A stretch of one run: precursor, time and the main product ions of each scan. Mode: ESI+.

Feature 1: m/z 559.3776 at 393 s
Masse 245.226 Int. 26
Masse 263.235 Int. 30
Masse 334.269 Int. 68
Masse 335.278 Int. 16
Masse 341.247 Int. 57
Masse 342.253 Int. 17
Masse 429.308 Int. 100
Masse 430.318 Int. 44
Masse 541.356 Int. 64
Masse 542.362 Int. 23

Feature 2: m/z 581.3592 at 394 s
Masse 107.087 Int. 4
Masse 195.009 Int. 5
Masse 283.086 Int. 6
Masse 301.118 Int. 18
Masse 397.259 Int. 6
Masse 403.337 Int. 5
Masse 449.257 Int. 4
Masse 451.295 Int. 10
Masse 563.357 Int. 5
Masse 581.359 Int. 100

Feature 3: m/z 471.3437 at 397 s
Masse 123.124 Int. 5
Masse 133.104 Int. 4
Masse 135.118 Int. 6
Masse 189.165 Int. 4
Masse 201.165 Int. 7
Masse 413.340 Int. 5
Masse 431.275 Int. 4
Masse 469.287 Int. 7
Masse 469.323 Int. 7
Masse 471.348 Int. 100

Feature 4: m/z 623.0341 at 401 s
Masse 331.952 Int. 16
Masse 351.960 Int. 17
Masse 393.972 Int. 26
Masse 415.973 Int. 20
Masse 455.985 Int. 23
Masse 475.996 Int. 24
Masse 477.990 Int. 43
Masse 540.007 Int. 100
Masse 558.018 Int. 40
Masse 623.030 Int. 87

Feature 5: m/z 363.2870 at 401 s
Masse 95.087 Int. 4
Masse 147.106 Int. 4
Masse 149.120 Int. 7
Masse 203.104 Int. 5
Masse 259.173 Int. 8
Masse 260.177 Int. 5
Masse 264.274 Int. 9
Masse 287.162 Int. 6
Masse 361.290 Int. 5
Masse 363.284 Int. 100

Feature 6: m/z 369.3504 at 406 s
Masse 107.083 Int. 47
Masse 109.101 Int. 47
Masse 135.117 Int. 79
Masse 147.118 Int. 89
Masse 161.134 Int. 72
Masse 175.150 Int. 49
Masse 187.150 Int. 46
Masse 189.167 Int. 55
Masse 215.179 Int. 100
Masse 369.345 Int. 53

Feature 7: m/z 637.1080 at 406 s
Masse 165.093 Int. 12
Masse 184.065 Int. 11
Masse 213.129 Int. 5
Masse 217.038 Int. 5
Masse 239.010 Int. 6
Masse 355.253 Int. 5
Masse 360.031 Int. 5
Masse 465.360 Int. 8
Masse 526.288 Int. 7
Masse 637.106 Int. 100

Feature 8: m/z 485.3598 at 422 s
Masse 104.106 Int. 5
Masse 126.026 Int. 9
Masse 137.090 Int. 5
Masse 161.132 Int. 7
Masse 201.172 Int. 7
Masse 215.176 Int. 7
Masse 339.256 Int. 5
Masse 465.212 Int. 5
Masse 483.345 Int. 9
Masse 485.359 Int. 100

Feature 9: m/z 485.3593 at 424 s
Masse 126.025 Int. 66
Masse 163.114 Int. 54
Masse 201.166 Int. 45
Masse 208.064 Int. 38
Masse 215.176 Int. 35
Masse 225.033 Int. 42
Masse 225.071 Int. 34
Masse 310.315 Int. 40
Masse 464.270 Int. 43
Masse 483.340 Int. 100

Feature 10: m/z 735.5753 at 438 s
Masse 125.000 Int. 5
Masse 184.074 Int. 100
Masse 185.076 Int. 11
Masse 186.074 Int. 4
Masse 379.279 Int. 51
Masse 380.282 Int. 8

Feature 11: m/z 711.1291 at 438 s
Masse 184.067 Int. 2
Masse 287.018 Int. 1
Masse 355.076 Int. 1
Masse 357.207 Int. 1
Masse 379.285 Int. 1
Masse 415.029 Int. 1
Masse 417.030 Int. 1
Masse 431.275 Int. 1
Masse 619.118 Int. 1
Masse 711.130 Int. 100

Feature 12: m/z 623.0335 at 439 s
Masse 331.958 Int. 16
Masse 393.973 Int. 24
Masse 413.975 Int. 17
Masse 415.974 Int. 13
Masse 455.991 Int. 14
Masse 475.994 Int. 17
Masse 477.990 Int. 36
Masse 540.010 Int. 84
Masse 558.017 Int. 30
Masse 623.033 Int. 100

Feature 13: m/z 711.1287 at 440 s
Masse 184.078 Int. 8
Masse 185.084 Int. 4
Masse 350.297 Int. 5
Masse 351.300 Int. 5
Masse 385.278 Int. 3
Masse 386.247 Int. 3
Masse 431.262 Int. 2
Masse 435.043 Int. 2
Masse 533.433 Int. 3
Masse 711.127 Int. 100

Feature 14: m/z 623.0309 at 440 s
Masse 331.957 Int. 13
Masse 393.967 Int. 27
Masse 413.974 Int. 14
Masse 415.980 Int. 11
Masse 455.987 Int. 25
Masse 475.992 Int. 22
Masse 477.990 Int. 35
Masse 540.007 Int. 100
Masse 558.011 Int. 27
Masse 623.034 Int. 83

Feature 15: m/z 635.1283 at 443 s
Masse 119.078 Int. 4
Masse 184.072 Int. 44
Masse 199.025 Int. 6
Masse 210.069 Int. 8
Masse 222.091 Int. 4
Masse 301.147 Int. 4
Masse 325.208 Int. 9
Masse 350.308 Int. 5
Masse 594.117 Int. 4
Masse 635.132 Int. 100

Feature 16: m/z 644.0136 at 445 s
Masse 124.994 Int. 8
Masse 135.119 Int. 6
Masse 184.022 Int. 9
Masse 184.072 Int. 100
Masse 282.286 Int. 7
Masse 465.354 Int. 10
Masse 605.362 Int. 9
Masse 641.413 Int. 9
Masse 642.428 Int. 11
Masse 644.006 Int. 11

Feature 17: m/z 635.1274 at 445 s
Masse 184.075 Int. 13
Masse 210.075 Int. 4
Masse 211.073 Int. 3
Masse 264.271 Int. 4
Masse 300.055 Int. 4
Masse 356.066 Int. 3
Masse 375.227 Int. 3
Masse 522.246 Int. 3
Masse 617.099 Int. 5
Masse 635.127 Int. 100

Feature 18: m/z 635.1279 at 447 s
Masse 97.072 Int. 3
Masse 109.035 Int. 3
Masse 184.074 Int. 14
Masse 199.020 Int. 7
Masse 235.123 Int. 3
Masse 375.222 Int. 5
Masse 499.381 Int. 10
Masse 597.371 Int. 4
Masse 617.128 Int. 4
Masse 635.131 Int. 100

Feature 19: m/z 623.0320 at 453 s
Masse 331.952 Int. 19
Masse 393.968 Int. 29
Masse 413.978 Int. 19
Masse 455.990 Int. 21
Masse 475.998 Int. 16
Masse 477.986 Int. 33
Masse 540.004 Int. 100
Masse 541.000 Int. 14
Masse 558.018 Int. 34
Masse 623.032 Int. 89

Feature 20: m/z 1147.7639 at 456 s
Masse 199.022 Int. 23
Masse 217.032 Int. 8
Masse 585.372 Int. 100
Masse 586.376 Int. 39
Masse 587.381 Int. 7

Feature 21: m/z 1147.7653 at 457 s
Masse 199.021 Int. 23
Masse 217.032 Int. 8
Masse 585.374 Int. 100
Masse 586.377 Int. 35
Masse 587.383 Int. 8

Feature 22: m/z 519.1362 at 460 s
Masse 167.055 Int. 57
Masse 225.041 Int. 12
Masse 239.095 Int. 12
Masse 281.050 Int. 12
Masse 283.031 Int. 12
Masse 299.061 Int. 100
Masse 300.062 Int. 26
Masse 301.055 Int. 17
Masse 344.972 Int. 24
Masse 359.030 Int. 12

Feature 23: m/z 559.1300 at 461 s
Masse 223.065 Int. 1
Masse 225.042 Int. 1
Masse 226.041 Int. 1
Masse 227.043 Int. 1
Masse 287.006 Int. 1
Masse 300.059 Int. 1
Masse 301.060 Int. 1
Masse 357.070 Int. 1
Masse 358.069 Int. 1
Masse 559.129 Int. 100

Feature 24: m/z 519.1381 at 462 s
Masse 167.055 Int. 41
Masse 168.058 Int. 12
Masse 184.074 Int. 14
Masse 225.043 Int. 17
Masse 239.096 Int. 15
Masse 283.034 Int. 14
Masse 299.062 Int. 100
Masse 300.056 Int. 20
Masse 301.057 Int. 16
Masse 344.974 Int. 19

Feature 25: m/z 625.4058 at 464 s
Masse 199.019 Int. 15
Masse 217.031 Int. 11
Masse 331.945 Int. 6
Masse 393.968 Int. 7
Masse 449.371 Int. 8
Masse 477.997 Int. 6
Masse 540.009 Int. 16
Masse 558.014 Int. 6
Masse 622.028 Int. 100
Masse 623.035 Int. 35

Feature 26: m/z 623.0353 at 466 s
Masse 393.974 Int. 26
Masse 415.973 Int. 20
Masse 449.373 Int. 18
Masse 455.990 Int. 25
Masse 475.995 Int. 23
Masse 477.991 Int. 38
Masse 540.003 Int. 89
Masse 541.010 Int. 19
Masse 558.018 Int. 38
Masse 623.035 Int. 100

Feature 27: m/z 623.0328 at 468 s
Masse 393.971 Int. 31
Masse 413.975 Int. 15
Masse 449.372 Int. 25
Masse 455.991 Int. 23
Masse 475.998 Int. 22
Masse 477.993 Int. 29
Masse 540.004 Int. 100
Masse 558.016 Int. 29
Masse 621.371 Int. 17
Masse 623.036 Int. 79

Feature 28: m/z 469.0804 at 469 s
Masse 131.086 Int. 10
Masse 135.120 Int. 4
Masse 169.032 Int. 5
Masse 189.163 Int. 5
Masse 294.281 Int. 5
Masse 411.290 Int. 5
Masse 469.075 Int. 100

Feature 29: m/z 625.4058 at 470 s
Masse 199.023 Int. 10
Masse 217.030 Int. 12
Masse 393.975 Int. 5
Masse 449.371 Int. 7
Masse 475.998 Int. 6
Masse 477.983 Int. 6
Masse 540.008 Int. 16
Masse 558.015 Int. 9
Masse 622.030 Int. 100
Masse 623.035 Int. 33

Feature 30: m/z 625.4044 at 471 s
Masse 199.018 Int. 13
Masse 217.032 Int. 11
Masse 449.374 Int. 6
Masse 455.986 Int. 6
Masse 475.990 Int. 6
Masse 477.989 Int. 9
Masse 540.011 Int. 21
Masse 558.011 Int. 9
Masse 622.027 Int. 100
Masse 623.030 Int. 25

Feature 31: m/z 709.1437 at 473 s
Masse 184.075 Int. 50
Masse 185.079 Int. 6
Masse 199.017 Int. 3
Masse 299.058 Int. 4
Masse 301.052 Int. 3
Masse 507.346 Int. 3
Masse 609.365 Int. 4
Masse 648.389 Int. 6
Masse 707.183 Int. 4
Masse 709.153 Int. 100

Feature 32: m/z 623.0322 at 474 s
Masse 331.956 Int. 17
Masse 393.960 Int. 22
Masse 415.969 Int. 19
Masse 455.988 Int. 29
Masse 475.989 Int. 23
Masse 477.981 Int. 51
Masse 540.006 Int. 95
Masse 541.015 Int. 14
Masse 558.018 Int. 32
Masse 623.033 Int. 100

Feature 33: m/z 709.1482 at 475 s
Masse 120.966 Int. 4
Masse 135.003 Int. 4
Masse 184.042 Int. 5
Masse 184.075 Int. 46
Masse 185.056 Int. 4
Masse 244.984 Int. 4
Masse 648.392 Int. 4
Masse 707.119 Int. 5
Masse 707.181 Int. 6
Masse 709.149 Int. 100

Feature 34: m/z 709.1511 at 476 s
Masse 146.978 Int. 2
Masse 184.042 Int. 4
Masse 184.073 Int. 22
Masse 186.073 Int. 2
Masse 200.959 Int. 2
Masse 207.104 Int. 2
Masse 225.047 Int. 2
Masse 505.204 Int. 2
Masse 707.178 Int. 3
Masse 709.152 Int. 100

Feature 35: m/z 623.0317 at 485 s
Masse 393.968 Int. 29
Masse 413.978 Int. 18
Masse 455.986 Int. 24
Masse 475.996 Int. 23
Masse 477.992 Int. 45
Masse 540.003 Int. 100
Masse 558.023 Int. 24
Masse 620.101 Int. 59
Masse 621.096 Int. 91
Masse 623.030 Int. 94

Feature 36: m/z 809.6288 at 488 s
Masse 146.983 Int. 16
Masse 184.075 Int. 35
Masse 255.207 Int. 10
Masse 273.225 Int. 23
Masse 355.262 Int. 47
Masse 356.262 Int. 15
Masse 365.321 Int. 25
Masse 373.273 Int. 29
Masse 383.329 Int. 100
Masse 384.333 Int. 34

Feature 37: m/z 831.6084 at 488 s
Masse 135.001 Int. 3
Masse 146.984 Int. 3
Masse 184.075 Int. 36
Masse 330.243 Int. 1
Masse 421.205 Int. 1
Masse 431.269 Int. 2
Masse 445.316 Int. 2
Masse 831.610 Int. 100

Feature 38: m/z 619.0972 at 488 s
Masse 331.955 Int. 11
Masse 393.971 Int. 11
Masse 413.974 Int. 10
Masse 415.975 Int. 6
Masse 455.975 Int. 11
Masse 475.991 Int. 10
Masse 477.992 Int. 20
Masse 540.010 Int. 53
Masse 558.007 Int. 13
Masse 619.097 Int. 100

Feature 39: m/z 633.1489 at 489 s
Masse 223.065 Int. 1
Masse 225.050 Int. 1
Masse 287.007 Int. 1
Masse 299.061 Int. 1
Masse 301.054 Int. 1
Masse 355.070 Int. 1
Masse 356.069 Int. 1
Masse 357.066 Int. 1
Masse 358.069 Int. 1
Masse 633.148 Int. 100

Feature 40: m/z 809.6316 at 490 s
Masse 146.985 Int. 51
Masse 184.073 Int. 100
Masse 273.221 Int. 19
Masse 355.261 Int. 32
Masse 365.319 Int. 20
Masse 373.258 Int. 18
Masse 383.330 Int. 67
Masse 384.331 Int. 30
Masse 625.520 Int. 16
Masse 749.517 Int. 16

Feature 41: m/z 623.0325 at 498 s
Masse 331.953 Int. 13
Masse 393.971 Int. 35
Masse 413.973 Int. 19
Masse 415.973 Int. 15
Masse 455.981 Int. 21
Masse 475.996 Int. 12
Masse 477.990 Int. 43
Masse 540.006 Int. 78
Masse 558.021 Int. 29
Masse 623.028 Int. 100

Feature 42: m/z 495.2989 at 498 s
Masse 158.968 Int. 9
Masse 184.072 Int. 15
Masse 200.160 Int. 8
Masse 226.923 Int. 5
Masse 226.951 Int. 15
Masse 322.141 Int. 6
Masse 357.173 Int. 6
Masse 492.363 Int. 6
Masse 495.297 Int. 100

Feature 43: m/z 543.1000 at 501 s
Masse 135.004 Int. 3
Masse 200.953 Int. 3
Masse 204.057 Int. 1
Masse 225.050 Int. 1
Masse 256.252 Int. 1
Masse 284.289 Int. 1
Masse 299.065 Int. 1
Masse 311.295 Int. 2
Masse 540.544 Int. 1
Masse 543.097 Int. 100

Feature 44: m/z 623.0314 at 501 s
Masse 393.971 Int. 27
Masse 413.972 Int. 14
Masse 415.971 Int. 24
Masse 455.986 Int. 24
Masse 475.994 Int. 29
Masse 477.986 Int. 36
Masse 540.008 Int. 91
Masse 541.008 Int. 18
Masse 558.015 Int. 42
Masse 623.029 Int. 100

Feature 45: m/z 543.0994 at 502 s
Masse 135.003 Int. 2
Masse 200.922 Int. 1
Masse 200.956 Int. 1
Masse 223.062 Int. 1
Masse 226.037 Int. 1
Masse 256.265 Int. 1
Masse 283.255 Int. 1
Masse 284.297 Int. 1
Masse 301.057 Int. 1
Masse 543.098 Int. 100

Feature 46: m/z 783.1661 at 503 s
Masse 146.981 Int. 11
Masse 184.073 Int. 100
Masse 599.502 Int. 5
Masse 783.165 Int. 13

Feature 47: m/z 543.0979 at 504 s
Masse 135.006 Int. 4
Masse 184.056 Int. 2
Masse 200.925 Int. 1
Masse 200.952 Int. 6
Masse 225.035 Int. 2
Masse 283.266 Int. 2
Masse 300.069 Int. 1
Masse 312.297 Int. 2
Masse 485.367 Int. 2
Masse 543.099 Int. 100

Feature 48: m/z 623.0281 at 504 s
Masse 331.953 Int. 10
Masse 393.972 Int. 21
Masse 415.970 Int. 11
Masse 455.982 Int. 15
Masse 475.993 Int. 22
Masse 477.989 Int. 40
Masse 540.005 Int. 100
Masse 541.006 Int. 12
Masse 558.023 Int. 21
Masse 623.034 Int. 66

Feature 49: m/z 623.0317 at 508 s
Masse 331.954 Int. 13
Masse 351.943 Int. 17
Masse 393.977 Int. 19
Masse 415.973 Int. 21
Masse 455.989 Int. 28
Masse 475.988 Int. 34
Masse 477.988 Int. 53
Masse 540.006 Int. 100
Masse 558.016 Int. 38
Masse 623.034 Int. 82

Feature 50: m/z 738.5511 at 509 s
Masse 135.003 Int. 2
Masse 184.074 Int. 32
Masse 185.085 Int. 2
Masse 200.953 Int. 3
Masse 226.946 Int. 3
Masse 264.933 Int. 3
Masse 558.490 Int. 4
Masse 682.434 Int. 2
Masse 682.474 Int. 2
Masse 738.550 Int. 100

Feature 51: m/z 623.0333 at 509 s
Masse 331.946 Int. 14
Masse 393.968 Int. 22
Masse 415.976 Int. 15
Masse 455.975 Int. 15
Masse 475.989 Int. 15
Masse 477.994 Int. 23
Masse 540.006 Int. 100
Masse 541.016 Int. 13
Masse 558.020 Int. 31
Masse 623.029 Int. 92

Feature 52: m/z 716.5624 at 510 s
Masse 184.074 Int. 33
Masse 236.239 Int. 5
Masse 252.266 Int. 21
Masse 253.266 Int. 4
Masse 264.268 Int. 100
Masse 265.269 Int. 14
Masse 282.279 Int. 11
Masse 518.481 Int. 13
Masse 519.497 Int. 6
Masse 536.504 Int. 9

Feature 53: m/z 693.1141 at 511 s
Masse 158.961 Int. 1
Masse 184.072 Int. 23
Masse 185.078 Int. 2
Masse 216.924 Int. 3
Masse 218.927 Int. 1
Masse 226.950 Int. 4
Masse 375.075 Int. 1
Masse 560.264 Int. 2
Masse 691.534 Int. 2
Masse 693.115 Int. 100

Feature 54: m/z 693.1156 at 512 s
Masse 158.968 Int. 1
Masse 184.073 Int. 16
Masse 185.071 Int. 1
Masse 200.951 Int. 1
Masse 216.934 Int. 1
Masse 226.950 Int. 3
Masse 242.838 Int. 1
Masse 352.903 Int. 1
Masse 691.155 Int. 1
Masse 693.116 Int. 100

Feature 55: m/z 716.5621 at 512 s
Masse 184.073 Int. 52
Masse 208.207 Int. 6
Masse 236.238 Int. 7
Masse 252.266 Int. 26
Masse 264.266 Int. 100
Masse 265.269 Int. 24
Masse 282.282 Int. 12
Masse 310.929 Int. 6
Masse 518.487 Int. 9
Masse 536.500 Int. 7

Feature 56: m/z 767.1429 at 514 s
Masse 146.982 Int. 8
Masse 184.073 Int. 70
Masse 185.074 Int. 7
Masse 707.064 Int. 10
Masse 707.164 Int. 100
Masse 708.170 Int. 61
Masse 709.169 Int. 49
Masse 710.143 Int. 21
Masse 711.173 Int. 7
Masse 767.138 Int. 14

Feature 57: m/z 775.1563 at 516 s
Masse 184.073 Int. 47
Masse 285.038 Int. 88
Masse 467.102 Int. 100
Masse 468.102 Int. 44
Masse 469.099 Int. 30
Masse 541.119 Int. 73
Masse 542.117 Int. 38
Masse 707.169 Int. 100
Masse 708.168 Int. 66
Masse 709.170 Int. 49

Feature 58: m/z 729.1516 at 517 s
Masse 184.072 Int. 100
Masse 211.022 Int. 11
Masse 285.032 Int. 29
Masse 467.097 Int. 46
Masse 468.106 Int. 18
Masse 469.096 Int. 15
Masse 541.124 Int. 34
Masse 542.091 Int. 7
Masse 542.126 Int. 15
Masse 543.128 Int. 13

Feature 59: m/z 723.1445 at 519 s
Masse 184.072 Int. 100
Masse 185.072 Int. 9
Masse 226.932 Int. 7
Masse 226.958 Int. 8
Masse 521.237 Int. 6
Masse 540.478 Int. 9
Masse 653.393 Int. 10
Masse 654.417 Int. 9
Masse 721.487 Int. 9
Masse 723.146 Int. 6

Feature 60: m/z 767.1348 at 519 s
Masse 146.980 Int. 17
Masse 184.072 Int. 74
Masse 226.951 Int. 20
Masse 707.094 Int. 11
Masse 707.169 Int. 29
Masse 708.160 Int. 19
Masse 709.173 Int. 23
Masse 710.137 Int. 10
Masse 764.561 Int. 9
Masse 767.136 Int. 100

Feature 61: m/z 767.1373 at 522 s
Masse 146.963 Int. 8
Masse 146.982 Int. 11
Masse 184.073 Int. 100
Masse 200.955 Int. 10
Masse 226.955 Int. 23
Masse 270.976 Int. 8
Masse 583.541 Int. 10
Masse 707.135 Int. 11
Masse 708.156 Int. 12
Masse 767.136 Int. 100

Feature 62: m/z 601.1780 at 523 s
Masse 135.004 Int. 10
Masse 190.930 Int. 3
Masse 200.954 Int. 23
Masse 226.955 Int. 6
Masse 301.061 Int. 4
Masse 431.257 Int. 5
Masse 432.261 Int. 3
Masse 544.264 Int. 13
Masse 598.308 Int. 5
Masse 601.178 Int. 100

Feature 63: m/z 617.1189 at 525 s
Masse 135.004 Int. 1
Masse 216.920 Int. 1
Masse 223.053 Int. 1
Masse 224.071 Int. 1
Masse 225.051 Int. 1
Masse 226.951 Int. 1
Masse 299.071 Int. 1
Masse 301.056 Int. 1
Masse 539.998 Int. 1
Masse 617.118 Int. 100

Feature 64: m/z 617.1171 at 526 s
Masse 223.066 Int. 1
Masse 225.051 Int. 1
Masse 299.062 Int. 1
Masse 300.061 Int. 1
Masse 301.062 Int. 1
Masse 357.073 Int. 1
Masse 617.118 Int. 100

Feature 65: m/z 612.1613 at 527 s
Masse 223.063 Int. 85
Masse 224.064 Int. 15
Masse 225.043 Int. 65
Masse 285.006 Int. 20
Masse 299.061 Int. 100
Masse 300.062 Int. 39
Masse 301.062 Int. 20
Masse 355.071 Int. 56
Masse 356.066 Int. 16
Masse 544.266 Int. 16

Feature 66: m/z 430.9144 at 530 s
Masse 158.965 Int. 100
Masse 163.106 Int. 9
Masse 165.088 Int. 33
Masse 177.099 Int. 10
Masse 205.118 Int. 10
Masse 219.141 Int. 10
Masse 226.952 Int. 59
Masse 233.154 Int. 10
Masse 429.322 Int. 7
Masse 429.357 Int. 15

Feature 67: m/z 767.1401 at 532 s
Masse 120.965 Int. 2
Masse 146.989 Int. 3
Masse 158.962 Int. 2
Masse 184.075 Int. 18
Masse 226.949 Int. 9
Masse 270.977 Int. 2
Masse 294.938 Int. 3
Masse 429.306 Int. 3
Masse 560.242 Int. 2
Masse 767.136 Int. 100

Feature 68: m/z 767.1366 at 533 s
Masse 135.003 Int. 5
Masse 158.964 Int. 9
Masse 184.074 Int. 26
Masse 200.955 Int. 5
Masse 226.956 Int. 21
Masse 267.203 Int. 3
Masse 362.928 Int. 3
Masse 597.307 Int. 6
Masse 707.509 Int. 4
Masse 767.135 Int. 100

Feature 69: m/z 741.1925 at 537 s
Masse 167.055 Int. 40
Masse 225.044 Int. 24
Masse 239.095 Int. 32
Masse 299.062 Int. 100
Masse 300.062 Int. 27
Masse 344.974 Int. 15
Masse 355.069 Int. 15
Masse 359.028 Int. 47
Masse 360.028 Int. 14
Masse 415.036 Int. 21

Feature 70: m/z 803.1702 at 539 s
Masse 184.074 Int. 13
Masse 285.037 Int. 19
Masse 359.055 Int. 70
Masse 360.057 Int. 18
Masse 467.102 Int. 84
Masse 468.102 Int. 30
Masse 469.102 Int. 24
Masse 541.121 Int. 100
Masse 542.123 Int. 54
Masse 543.121 Int. 32

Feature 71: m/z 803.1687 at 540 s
Masse 184.072 Int. 17
Masse 285.037 Int. 20
Masse 359.055 Int. 59
Masse 360.057 Int. 18
Masse 467.100 Int. 82
Masse 468.100 Int. 36
Masse 469.101 Int. 19
Masse 541.119 Int. 100
Masse 542.120 Int. 52
Masse 543.116 Int. 33

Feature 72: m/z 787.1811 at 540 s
Masse 184.074 Int. 12
Masse 783.186 Int. 72
Masse 784.186 Int. 100
Masse 785.184 Int. 72
Masse 787.187 Int. 11

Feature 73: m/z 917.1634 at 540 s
Masse 226.950 Int. 8
Masse 359.061 Int. 6
Masse 467.097 Int. 8
Masse 541.115 Int. 9
Masse 781.188 Int. 100
Masse 782.188 Int. 64
Masse 783.048 Int. 6
Masse 783.181 Int. 56
Masse 784.185 Int. 27
Masse 785.190 Int. 9

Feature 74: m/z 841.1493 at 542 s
Masse 158.967 Int. 4
Masse 200.953 Int. 4
Masse 226.948 Int. 14
Masse 430.914 Int. 6
Masse 781.119 Int. 5
Masse 781.188 Int. 14
Masse 782.183 Int. 10
Masse 783.195 Int. 10
Masse 784.185 Int. 3
Masse 841.152 Int. 100

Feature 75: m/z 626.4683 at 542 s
Masse 158.967 Int. 13
Masse 200.954 Int. 8
Masse 216.914 Int. 12
Masse 226.950 Int. 18
Masse 558.375 Int. 10
Masse 558.483 Int. 100
Masse 559.490 Int. 30
Masse 560.470 Int. 9
Masse 623.023 Int. 13
Masse 624.035 Int. 10

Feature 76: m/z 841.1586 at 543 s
Masse 135.006 Int. 13
Masse 158.959 Int. 12
Masse 200.950 Int. 11
Masse 226.949 Int. 43
Masse 270.983 Int. 9
Masse 362.919 Int. 9
Masse 781.190 Int. 20
Masse 782.174 Int. 11
Masse 783.169 Int. 13
Masse 841.149 Int. 100

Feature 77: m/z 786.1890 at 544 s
Masse 184.073 Int. 30
Masse 782.190 Int. 43
Masse 783.186 Int. 100
Masse 784.185 Int. 67
Masse 786.189 Int. 17

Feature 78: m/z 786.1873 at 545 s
Masse 184.034 Int. 5
Masse 184.074 Int. 89
Masse 185.076 Int. 5
Masse 226.949 Int. 7
Masse 310.932 Int. 4
Masse 782.192 Int. 39
Masse 783.186 Int. 100
Masse 784.190 Int. 66
Masse 786.181 Int. 19

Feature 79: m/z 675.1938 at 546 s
Masse 158.966 Int. 4
Masse 200.950 Int. 35
Masse 216.932 Int. 4
Masse 226.949 Int. 3
Masse 299.055 Int. 4
Masse 301.063 Int. 3
Masse 336.932 Int. 9
Masse 607.362 Int. 4
Masse 619.289 Int. 3
Masse 675.198 Int. 100

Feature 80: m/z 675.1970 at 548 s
Masse 135.006 Int. 14
Masse 184.077 Int. 8
Masse 200.951 Int. 57
Masse 216.923 Int. 9
Masse 226.956 Int. 12
Masse 336.917 Int. 7
Masse 357.064 Int. 9
Masse 358.069 Int. 7
Masse 404.910 Int. 7
Masse 675.193 Int. 100

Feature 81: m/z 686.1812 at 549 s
Masse 223.064 Int. 91
Masse 224.064 Int. 20
Masse 225.043 Int. 46
Masse 285.009 Int. 30
Masse 299.061 Int. 100
Masse 300.062 Int. 29
Masse 355.070 Int. 89
Masse 356.069 Int. 26
Masse 357.067 Int. 21
Masse 359.025 Int. 23

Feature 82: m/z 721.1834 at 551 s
Masse 184.084 Int. 4
Masse 226.956 Int. 7
Masse 237.082 Int. 4
Masse 244.970 Int. 5
Masse 303.888 Int. 3
Masse 360.023 Int. 4
Masse 498.288 Int. 4
Masse 521.260 Int. 5
Masse 719.517 Int. 4
Masse 721.181 Int. 100

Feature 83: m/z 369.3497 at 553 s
Masse 105.070 Int. 27
Masse 107.086 Int. 27
Masse 109.101 Int. 67
Masse 133.101 Int. 44
Masse 135.117 Int. 55
Masse 147.116 Int. 65
Masse 161.133 Int. 100
Masse 175.148 Int. 46
Masse 215.178 Int. 36
Masse 369.345 Int. 55

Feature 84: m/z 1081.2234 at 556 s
Masse 794.643 Int. 3
Masse 808.584 Int. 4
Masse 812.615 Int. 3
Masse 813.598 Int. 3
Masse 1081.220 Int. 100

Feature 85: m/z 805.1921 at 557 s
Masse 146.985 Int. 6
Masse 167.053 Int. 6
Masse 184.074 Int. 71
Masse 185.075 Int. 6
Masse 226.946 Int. 6
Masse 801.588 Int. 7
Masse 802.609 Int. 6
Masse 803.189 Int. 100
Masse 805.194 Int. 92

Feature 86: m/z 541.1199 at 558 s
Masse 135.001 Int. 1
Masse 300.062 Int. 1
Masse 541.117 Int. 100

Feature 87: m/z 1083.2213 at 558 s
Masse 467.106 Int. 10
Masse 541.106 Int. 10
Masse 542.114 Int. 5
Masse 1080.963 Int. 6
Masse 1081.002 Int. 6
Masse 1081.224 Int. 100
Masse 1083.221 Int. 87

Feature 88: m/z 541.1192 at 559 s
Masse 541.118 Int. 100

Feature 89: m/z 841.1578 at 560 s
Masse 158.969 Int. 2
Masse 168.050 Int. 2
Masse 226.951 Int. 6
Masse 299.065 Int. 2
Masse 300.292 Int. 2
Masse 362.908 Int. 3
Masse 521.242 Int. 2
Masse 662.604 Int. 2
Masse 824.111 Int. 1
Masse 841.157 Int. 100

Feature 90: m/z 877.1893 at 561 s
Masse 359.056 Int. 31
Masse 360.055 Int. 10
Masse 433.075 Int. 32
Masse 434.074 Int. 10
Masse 467.101 Int. 39
Masse 468.101 Int. 16
Masse 541.119 Int. 100
Masse 542.121 Int. 48
Masse 543.118 Int. 36
Masse 615.137 Int. 10

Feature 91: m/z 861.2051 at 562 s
Masse 857.206 Int. 70
Masse 858.204 Int. 100
Masse 859.204 Int. 76
Masse 861.203 Int. 13

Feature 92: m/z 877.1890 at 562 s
Masse 359.058 Int. 36
Masse 360.058 Int. 10
Masse 433.074 Int. 33
Masse 434.074 Int. 10
Masse 467.101 Int. 44
Masse 468.096 Int. 17
Masse 469.100 Int. 11
Masse 541.119 Int. 100
Masse 542.120 Int. 50
Masse 543.115 Int. 29

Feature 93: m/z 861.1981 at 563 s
Masse 857.203 Int. 73
Masse 858.205 Int. 100
Masse 859.203 Int. 74
Masse 861.204 Int. 14

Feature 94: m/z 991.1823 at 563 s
Masse 216.924 Int. 12
Masse 541.111 Int. 12
Masse 542.116 Int. 11
Masse 854.999 Int. 8
Masse 855.211 Int. 100
Masse 856.205 Int. 91
Masse 857.203 Int. 70
Masse 858.198 Int. 37
Masse 859.148 Int. 8
Masse 859.213 Int. 13

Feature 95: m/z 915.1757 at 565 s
Masse 226.959 Int. 5
Masse 359.029 Int. 3
Masse 560.486 Int. 4
Masse 560.523 Int. 4
Masse 561.507 Int. 4
Masse 855.204 Int. 12
Masse 856.215 Int. 16
Masse 857.223 Int. 10
Masse 858.089 Int. 3
Masse 915.179 Int. 100

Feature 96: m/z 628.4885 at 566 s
Masse 560.498 Int. 100
Masse 561.440 Int. 9
Masse 561.497 Int. 44
Masse 562.507 Int. 10

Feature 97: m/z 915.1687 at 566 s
Masse 200.959 Int. 3
Masse 226.954 Int. 8
Masse 560.510 Int. 4
Masse 855.124 Int. 4
Masse 855.212 Int. 10
Masse 856.151 Int. 4
Masse 856.236 Int. 5
Masse 857.192 Int. 8
Masse 858.195 Int. 5
Masse 915.173 Int. 100

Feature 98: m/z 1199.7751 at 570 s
Masse 216.926 Int. 2
Masse 226.952 Int. 4
Masse 294.912 Int. 2
Masse 297.916 Int. 2
Masse 386.860 Int. 2
Masse 1197.587 Int. 2
Masse 1197.706 Int. 4
Masse 1197.772 Int. 6
Masse 1199.778 Int. 100

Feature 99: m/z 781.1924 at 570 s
Masse 146.981 Int. 12
Masse 184.076 Int. 16
Masse 218.919 Int. 7
Masse 226.962 Int. 8
Masse 270.979 Int. 8
Masse 297.068 Int. 6
Masse 355.081 Int. 8
Masse 599.513 Int. 8
Masse 779.532 Int. 6
Masse 781.189 Int. 100

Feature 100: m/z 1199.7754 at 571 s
Masse 226.948 Int. 3
Masse 362.916 Int. 2
Masse 430.925 Int. 3
Masse 584.657 Int. 1
Masse 1195.804 Int. 2
Masse 1196.757 Int. 2
Masse 1197.689 Int. 2
Masse 1197.746 Int. 2
Masse 1197.807 Int. 2
Masse 1199.778 Int. 100

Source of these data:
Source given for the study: animalia
MS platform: maXis
Preparation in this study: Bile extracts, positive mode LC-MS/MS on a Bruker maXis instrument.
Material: bile
Method: positive mode LC-MS/MS, maXis
Study: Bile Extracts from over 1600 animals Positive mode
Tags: Bile Acids, Animals, Bile Salts
Accession: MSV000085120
